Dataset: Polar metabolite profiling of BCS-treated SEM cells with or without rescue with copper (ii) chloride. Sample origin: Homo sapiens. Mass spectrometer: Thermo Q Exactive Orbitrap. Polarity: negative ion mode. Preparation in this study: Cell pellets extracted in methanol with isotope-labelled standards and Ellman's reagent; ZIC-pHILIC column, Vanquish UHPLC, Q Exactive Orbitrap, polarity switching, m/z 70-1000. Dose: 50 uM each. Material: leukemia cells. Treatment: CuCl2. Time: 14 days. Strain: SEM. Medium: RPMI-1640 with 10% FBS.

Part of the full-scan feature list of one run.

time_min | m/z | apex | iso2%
7.13 | 317.069 | 1.1e5 | -
7.15 | 605.036 | 1.4e6 | -
7.15 | 303.053 | 7.8e5 | -
7.15 | 319.048 | 6.4e5 | -
7.15 | 289.037 | 5.0e5 | -
7.15 | 292.011 | 4.9e5 | -
7.15 | 288.975 | 4.8e5 | -
7.15 | 386.973 | 4.3e5 | -
7.15 | 257.011 | 3.8e5 | -
7.15 | 392.008 | 3.7e5 | -
7.15 | 329.033 | 3.7e5 | -
7.15 | 318.053 | 2.8e5 | -
7.15 | 343.067 | 2.5e5 | -
7.15 | 230.037 | 1.5e5 | -
7.15 | 493.018 | 1.4e5 | -
7.15 | 300.042 | 1.1e5 | -
7.15 | 415.052 | 1.6e6 | -
7.15 | 150.002 | 1.4e6 | -
7.15 | 205.036 | 1.4e6 | -
7.15 | 359.062 | 1.2e6 | -
7.15 | 277.057 | 1.1e6 | -
7.15 | 381.970 | 9.0e5 | -
7.15 | 83.014 | 8.6e5 | -
7.15 | 291.036 | 7.4e5 | -
7.15 | 189.041 | 7.2e5 | -
7.15 | 171.030 | 5.6e5 | -
7.15 | 527.006 | 5.6e5 | -
7.15 | 273.061 | 5.5e5 | -
7.15 | 377.073 | 5.2e5 | -
7.15 | 158.014 | 5.0e5 | -
7.15 | 629.019 | 5.0e5 | -
7.15 | 215.056 | 4.8e5 | -
7.15 | 122.007 | 4.5e5 | -
7.15 | 271.046 | 4.4e5 | -
7.15 | 319.067 | 4.3e5 | -
7.15 | 359.986 | 4.3e5 | -
7.15 | 516.995 | 3.8e5 | -
7.15 | 139.040 | 3.6e5 | -
7.15 | 251.004 | 3.4e5 | -
7.15 | 343.011 | 3.2e5 | -
7.15 | 297.026 | 3.2e5 | -
7.15 | 595.974 | 3.1e5 | -
7.15 | 248.021 | 3.1e5 | -
7.15 | 303.072 | 3.0e5 | -
7.15 | 291.008 | 3.0e5 | -
7.15 | 401.073 | 2.9e5 | -
7.15 | 134.049 | 2.9e5 | -
7.15 | 405.068 | 2.9e5 | -
7.15 | 131.035 | 2.8e5 | -
7.15 | 313.057 | 2.6e5 | -
7.15 | 239.020 | 2.6e5 | -
7.15 | 376.984 | 2.6e5 | -
7.15 | 154.996 | 2.5e5 | -
7.15 | 273.025 | 2.4e5 | -
7.15 | 341.052 | 2.4e5 | -
7.15 | 180.989 | 2.3e5 | -
7.15 | 503.104 | 2.0e5 | -
7.15 | 349.078 | 2.0e5 | -
7.15 | 98.025 | 1.9e5 | -
7.15 | 397.993 | 1.8e5 | -
7.15 | 391.069 | 1.7e5 | -
7.15 | 557.021 | 1.3e5 | -
7.15 | 325.038 | 1.3e5 | -
7.15 | 306.027 | 1.3e5 | -
7.15 | 277.991 | 1.2e5 | -
7.15 | 627.020 | 1.1e5 | -
7.17 | 329.052 | 1.9e6 | -
7.17 | 241.021 | 1.9e6 | -
7.17 | 364.954 | 8.1e5 | -
7.17 | 317.033 | 7.3e5 | -
7.17 | 301.057 | 5.7e5 | -
7.17 | 333.083 | 3.2e5 | -
7.17 | 347.043 | 2.5e5 | -
7.17 | 397.059 | 1.9e5 | -
7.17 | 331.012 | 1.8e5 | -
7.17 | 375.057 | 1.6e5 | -
7.17 | 534.993 | 1.6e5 | -
7.17 | 288.043 | 1.4e5 | -
7.17 | 576.080 | 1.4e5 | -
7.17 | 453.008 | 1.3e5 | -
7.17 | 373.021 | 1.1e5 | -
7.17 | 435.999 | 1.1e5 | -
7.17 | 323.062 | 1.5e6 | 12
7.17 | 275.041 | 1.5e6 | -
7.17 | 163.025 | 1.3e6 | -
7.17 | 231.051 | 1.3e6 | -
7.17 | 289.056 | 1.1e6 | -
7.17 | 217.035 | 1.0e6 | -
7.17 | 247.046 | 9.1e5 | -
7.17 | 199.025 | 9.1e5 | -
7.17 | 257.030 | 6.8e5 | -
7.17 | 263.997 | 6.5e5 | -
7.17 | 389.073 | 5.7e5 | -
7.17 | 135.045 | 5.5e5 | -
7.17 | 167.035 | 5.5e5 | -
7.17 | 137.024 | 4.4e5 | -
7.17 | 299.041 | 4.2e5 | -
7.17 | 153.019 | 4.2e5 | -
7.17 | 130.023 | 4.1e5 | -
7.17 | 177.041 | 4.0e5 | -
7.17 | 123.045 | 3.9e5 | -
7.17 | 125.024 | 3.8e5 | -
7.17 | 175.025 | 3.8e5 | -
7.17 | 311.041 | 3.3e5 | -
7.17 | 285.025 | 3.2e5 | -
7.17 | 347.063 | 3.2e5 | -
7.17 | 211.025 | 2.8e5 | -
7.17 | 109.029 | 2.8e5 | -
7.17 | 171.066 | 2.6e5 | -
7.17 | 321.046 | 2.5e5 | -
7.17 | 253.035 | 2.5e5 | -
7.17 | 114.020 | 2.4e5 | -
7.17 | 109.066 | 2.3e5 | -
7.17 | 237.062 | 2.1e5 | -
7.17 | 243.015 | 2.0e5 | -
7.17 | 473.095 | 1.8e5 | -
7.17 | 490.905 | 1.6e5 | -
7.17 | 287.077 | 1.4e5 | -
7.17 | 285.061 | 1.2e5 | -
7.17 | 307.067 | 1.1e5 | -
7.17 | 615.022 | 1.1e5 | -
7.17 | 518.962 | 1.1e5 | -
7.19 | 315.036 | 1.6e5 | -
7.19 | 278.060 | 1.2e5 | -
7.20 | 116.072 | 1.7e6 | -
7.20 | 169.051 | 1.6e6 | -
7.20 | 152.996 | 1.1e6 | -
7.20 | 287.041 | 9.5e5 | -
7.20 | 245.030 | 7.9e5 | -
7.20 | 403.052 | 7.6e5 | -
7.20 | 187.025 | 6.4e5 | -
7.20 | 153.056 | 5.2e5 | -
7.20 | 505.060 | 5.0e5 | -
7.20 | 331.068 | 4.7e5 | -
7.20 | 316.740 | 3.9e5 | -
7.20 | 361.022 | 3.9e5 | -
7.20 | 373.078 | 3.7e5 | -
7.20 | 437.034 | 3.2e5 | -
7.20 | 433.063 | 3.1e5 | -
7.20 | 321.018 | 2.8e5 | -
7.20 | 151.026 | 2.7e5 | -
7.20 | 309.083 | 2.6e5 | -
7.20 | 371.063 | 2.5e5 | -
7.20 | 637.009 | 2.5e5 | -
7.20 | 269.031 | 2.3e5 | -
7.20 | 411.037 | 2.3e5 | -
7.20 | 183.030 | 2.3e5 | -
7.20 | 261.025 | 2.1e5 | -
7.20 | 377.053 | 2.1e5 | -
7.20 | 265.057 | 2.0e5 | -
7.20 | 115.004 | 2.0e5 | -
7.20 | 501.088 | 2.0e5 | -
7.20 | 389.819 | 1.9e5 | -
7.20 | 471.078 | 1.8e5 | -
7.20 | 357.046 | 1.8e5 | -
7.20 | 630.021 | 1.7e5 | -
7.20 | 557.985 | 1.7e5 | -
7.20 | 413.053 | 1.5e5 | -
7.20 | 517.083 | 1.2e5 | -
7.20 | 518.016 | 1.2e5 | -
7.20 | 228.052 | 1.1e5 | -
7.20 | 408.041 | 1.1e5 | -
7.20 | 593.054 | 1.1e5 | -
7.20 | 417.068 | 1.0e5 | -
7.22 | 472.019 | 1.6e5 | -
7.22 | 596.960 | 1.4e5 | -
7.22 | 502.021 | 1.1e5 | -
7.22 | 296.476 | 9.6e5 | -
7.22 | 367.007 | 8.8e5 | -
7.22 | 199.170 | 7.2e5 | -
7.22 | 327.960 | 6.8e5 | -
7.22 | 337.022 | 5.7e5 | -
7.22 | 113.024 | 2.8e5 | -
7.22 | 556.983 | 2.3e5 | -
7.22 | 241.217 | 2.3e5 | -
7.22 | 263.018 | 2.3e5 | -
7.22 | 658.992 | 2.3e5 | -
7.22 | 243.023 | 2.1e5 | -
7.22 | 548.967 | 1.7e5 | -
7.22 | 159.066 | 1.7e5 | -
7.22 | 361.042 | 1.2e5 | -
7.22 | 274.057 | 1.2e5 | -
7.22 | 334.855 | 1.1e5 | -
7.22 | 429.068 | 1.0e5 | -
7.24 | 599.041 | 1.3e5 | -
7.24 | 297.475 | 1.1e5 | -
7.25 | 143.108 | 1.4e6 | -
7.25 | 115.076 | 1.2e6 | -
7.25 | 213.041 | 5.1e5 | -
7.25 | 577.060 | 3.3e5 | -
7.25 | 387.822 | 3.1e5 | -
7.25 | 122.025 | 2.1e5 | -
7.25 | 237.487 | 1.7e5 | -
7.25 | 191.056 | 1.3e5 | -
7.27 | 274.481 | 5.1e5 | -
7.27 | 586.993 | 1.4e5 | -
7.27 | 273.976 | 1.3e5 | -
7.27 | 395.035 | 1.3e5 | -
7.27 | 187.098 | 7.3e5 | -
7.27 | 219.051 | 7.2e5 | -
